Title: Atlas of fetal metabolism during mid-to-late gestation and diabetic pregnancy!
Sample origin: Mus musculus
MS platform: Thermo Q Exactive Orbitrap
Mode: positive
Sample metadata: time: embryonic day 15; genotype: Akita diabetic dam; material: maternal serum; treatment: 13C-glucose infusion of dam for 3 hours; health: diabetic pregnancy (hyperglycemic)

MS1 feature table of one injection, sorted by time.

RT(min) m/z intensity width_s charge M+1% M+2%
6.29 377.140 5.2e4 19 - - -
6.29 430.135 5.0e4 16 - - -
6.29 972.366 4.6e4 38 3 111 -
6.29 149.026 4.6e4 16 - - -
6.29 350.153 4.1e4 44 - - -
6.29 445.163 4.0e4 51 - - -
6.29 202.082 3.7e4 22 - - -
6.29 169.122 3.3e4 35 - - -
6.29 146.980 3.2e4 100 - - -
6.29 988.925 2.9e4 41 - - -
6.29 201.123 2.4e4 22 - - -
6.34 224.112 2.8e5 60 1 16 -
6.34 344.133 2.6e5 41 1 22 -
6.34 144.102 2.4e5 25 - - -
6.34 162.055 2.1e5 16 - - -
6.34 162.126 1.7e5 13 - - -
6.34 160.078 1.5e5 29 - - -
6.34 162.084 1.3e5 16 - - -
6.34 160.147 1.0e5 19 - - -
6.34 160.105 9.4e4 16 - - -
6.34 366.115 8.0e4 26 - - -
6.34 213.063 7.6e4 19 - - -
6.34 162.095 7.4e4 16 - - -
6.34 891.637 6.9e4 19 - - -
6.34 175.082 5.7e4 19 - - -
6.34 176.105 5.5e4 16 - - -
6.34 162.144 5.5e4 19 - - -
6.34 972.921 5.5e4 41 - - -
6.34 175.168 5.3e4 16 - - -
6.34 160.117 5.1e4 16 - - -
6.34 874.231 5.1e4 32 - - -
6.34 872.028 4.9e4 48 - - -
6.34 261.120 4.7e4 35 - - -
6.34 311.020 4.5e4 44 - - -
6.34 874.929 4.3e4 26 - - -
6.34 891.536 3.8e4 32 - - -
6.34 116.143 2.8e4 25 - - -
6.34 106.086 2.5e4 148 - - -
6.39 247.128 1.6e5 22 - - -
6.39 212.059 9.3e4 22 - - -
